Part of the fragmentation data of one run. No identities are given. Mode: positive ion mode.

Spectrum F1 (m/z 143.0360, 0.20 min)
41.0367 [3]; 43.0188 [3]; 55.0176 [1]; 55.9349 [20]; 55.9641 [1]; 56.9645 [2]; 58.9589 [1]; 60.9864 [33];
69.0330 [17]; 75.9417 [2]; 86.0622 [1]; 86.9761 [1]; 94.0020 [8]; 96.9607 [21]; 97.0278 [8]; 97.0892 [2];
97.9677 [5]; 98.9720 [5]; 99.9701 [6]; 101.0241 [1]; 102.0134 [69]; 102.0540 [1]; 103.0162 [8]; 114.9718 [7];
124.9740 [2]; 143.0338 [100]

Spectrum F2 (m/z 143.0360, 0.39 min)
41.0381 [7]; 53.0372 [7]; 55.9337 [15]; 60.9860 [15]; 69.0315 [7]; 70.9405 [3]; 94.9640 [2]; 96.9608 [20];
97.0273 [5]; 102.0129 [100]; 102.0678 [1]; 134.9616 [2]; 143.0332 [93]

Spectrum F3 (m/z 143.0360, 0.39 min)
43.9830 [14]; 51.0230 [3]; 53.9386 [4]; 55.0173 [16]; 55.9338 [12]; 57.9338 [3]; 57.9416 [2]; 57.9880 [2];
60.9859 [100]; 61.0244 [1]

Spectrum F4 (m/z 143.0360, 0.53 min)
41.0385 [1]; 47.0130 [5]; 55.9346 [25]; 57.9438 [6]; 60.9862 [100]; 61.0277 [1]; 61.0342 [1]; 67.0178 [10];
81.0346 [5]

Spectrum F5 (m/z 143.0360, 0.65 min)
55.9342 [12]; 56.0034 [2]; 58.9429 [3]; 59.9285 [1]; 60.9858 [21]; 69.0344 [3]; 94.9664 [6]; 96.9608 [25];
97.0266 [5]; 100.0330 [4]; 101.9613 [5]; 102.0130 [100]; 102.0515 [2]; 104.9633 [2]; 113.0230 [2]; 125.0199 [4];
143.0329 [79]

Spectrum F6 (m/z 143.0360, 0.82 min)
41.0380 [8]; 43.0178 [2]; 53.9392 [5]; 53.9540 [1]; 55.9338 [7]; 56.0560 [1]; 56.9413 [4]; 56.9539 [1];
60.9858 [21]; 61.0730 [3]; 69.0330 [10]; 84.9574 [2]; 96.9605 [9]; 97.9391 [1]; 102.0127 [59]; 102.0516 [1];
102.9932 [2]; 143.0336 [100]

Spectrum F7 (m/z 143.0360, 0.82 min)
41.0381 [5]; 43.9829 [4]; 51.0215 [9]; 55.9340 [32]; 56.0494 [4]; 57.9417 [4]; 60.9857 [100]; 61.0089 [2];
61.0274 [2]; 81.0319 [7]; 113.0221 [14]

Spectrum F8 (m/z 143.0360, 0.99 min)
41.0382 [3]; 42.0098 [7]; 43.9836 [9]; 51.0229 [2]; 53.0029 [5]; 55.9341 [12]; 55.9599 [1]; 58.9409 [4];
59.0066 [1]; 60.9860 [100]; 61.0267 [1]; 61.0358 [1]; 69.0337 [6]; 113.0231 [2]; 129.8328 [1]

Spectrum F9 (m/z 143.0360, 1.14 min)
41.0374 [15]; 43.0165 [2]; 55.9340 [13]; 56.9415 [5]; 60.9858 [32]; 68.9990 [2]; 69.0327 [4]; 96.9594 [7];
97.0301 [10]; 98.9726 [4]; 102.0131 [100]; 102.0642 [2]; 136.0239 [7]; 143.0338 [100]

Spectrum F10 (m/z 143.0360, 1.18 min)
55.9340 [4]; 56.9409 [1]; 60.9851 [8]; 69.0334 [13]; 71.0116 [4]; 81.0356 [5]; 96.9609 [21]; 97.0262 [8];
98.9706 [2]; 101.0235 [3]; 102.0123 [63]; 102.0614 [1]; 102.9958 [5]; 116.9253 [6]; 125.0210 [2]; 143.0333 [100]

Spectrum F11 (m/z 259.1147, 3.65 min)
72.0808 [9]; 113.9628 [13]; 184.0057 [3]; 199.8877 [8]; 259.1140 [100]

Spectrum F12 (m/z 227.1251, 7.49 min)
223.7207 [15]; 227.1263 [100]

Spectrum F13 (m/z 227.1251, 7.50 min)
48.9873 [16]; 79.0449 [100]; 79.0841 [5]; 100.1126 [29]

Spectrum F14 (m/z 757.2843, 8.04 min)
375.1316 [28]; 405.1413 [100]; 406.1373 [2]; 757.2823 [44]

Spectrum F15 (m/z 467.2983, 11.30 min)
269.1827 [100]; 447.1604 [84]; 467.3007 [66]

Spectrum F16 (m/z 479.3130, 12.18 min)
47.6329 [16]; 434.1501 [38]; 479.3099 [100]

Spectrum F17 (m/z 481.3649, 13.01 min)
59.0592 [37]; 164.0782 [27]; 377.1515 [40]; 481.3639 [100]

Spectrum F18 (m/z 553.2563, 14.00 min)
66.0873 [2]; 182.0547 [10]; 419.1772 [19]; 553.2565 [100]

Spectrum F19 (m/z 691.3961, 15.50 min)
306.8937 [24]; 691.3937 [100]

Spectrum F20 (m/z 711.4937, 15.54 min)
59.0599 [20]; 376.9389 [1]; 653.7833 [1]; 665.0546 [2]; 711.4947 [100]

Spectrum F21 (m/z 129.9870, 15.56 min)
78.0326 [74]; 78.0548 [6]; 101.0382 [100]; 101.0875 [3]

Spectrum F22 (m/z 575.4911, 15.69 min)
241.3756 [100]; 547.1125 [76]

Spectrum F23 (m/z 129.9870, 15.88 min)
62.0590 [29]; 72.0450 [100]

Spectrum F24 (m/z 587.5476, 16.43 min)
133.1016 [22]; 584.0991 [6]; 584.4416 [5]; 587.5515 [100]

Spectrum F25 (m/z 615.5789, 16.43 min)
212.1178 [14]; 212.1469 [2]; 615.5809 [100]

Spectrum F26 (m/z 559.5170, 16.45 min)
238.0074 [11]; 520.4467 [13]; 520.4731 [5]; 556.2925 [5]; 559.5180 [100]

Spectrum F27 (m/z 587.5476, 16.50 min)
281.1670 [7]; 404.0533 [2]; 587.5470 [100]

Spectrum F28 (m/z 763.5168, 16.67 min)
59.0600 [11]; 100.0861 [2]; 101.0703 [100]; 101.1238 [1]; 763.5161 [46]

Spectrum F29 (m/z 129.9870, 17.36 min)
43.0303 [100]; 57.0692 [47]; 59.0599 [8]

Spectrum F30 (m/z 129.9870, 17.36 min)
42.0329 [100]; 56.9620 [10]

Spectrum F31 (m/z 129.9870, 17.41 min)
43.0168 [100]; 43.0299 [13]; 60.0566 [23]; 85.9959 [74]

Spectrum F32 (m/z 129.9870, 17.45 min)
42.0327 [100]; 42.0629 [3]; 55.0537 [16]; 57.0690 [37]

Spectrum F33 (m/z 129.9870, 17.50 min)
43.0367 [59]; 57.0699 [16]; 85.9962 [100]; 86.0309 [2]

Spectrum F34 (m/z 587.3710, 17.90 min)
129.9855 [63]; 160.1098 [11]; 203.0309 [14]; 272.1021 [40]; 587.3689 [100]

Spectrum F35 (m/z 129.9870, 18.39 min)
45.3896 [3]; 57.0694 [100]; 57.1080 [3]; 59.0596 [46]; 59.0970 [1]; 84.5185 [3]; 105.4871 [11]

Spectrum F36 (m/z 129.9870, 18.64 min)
43.0528 [25]; 60.0636 [22]; 84.0627 [100]

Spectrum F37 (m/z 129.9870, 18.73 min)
42.0341 [57]; 43.0368 [74]; 61.0469 [100]; 72.3913 [29]

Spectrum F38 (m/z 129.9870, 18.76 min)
60.0402 [88]; 60.0628 [100]

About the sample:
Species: Aspergillus section Flavi
Mass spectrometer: Agilent Quadrupole Time-of-Flight LC/MS
Material: agar culture plugs
Extract: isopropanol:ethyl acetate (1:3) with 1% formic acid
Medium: Czapek yeast agar (CYA)
Time: 7 days
Title: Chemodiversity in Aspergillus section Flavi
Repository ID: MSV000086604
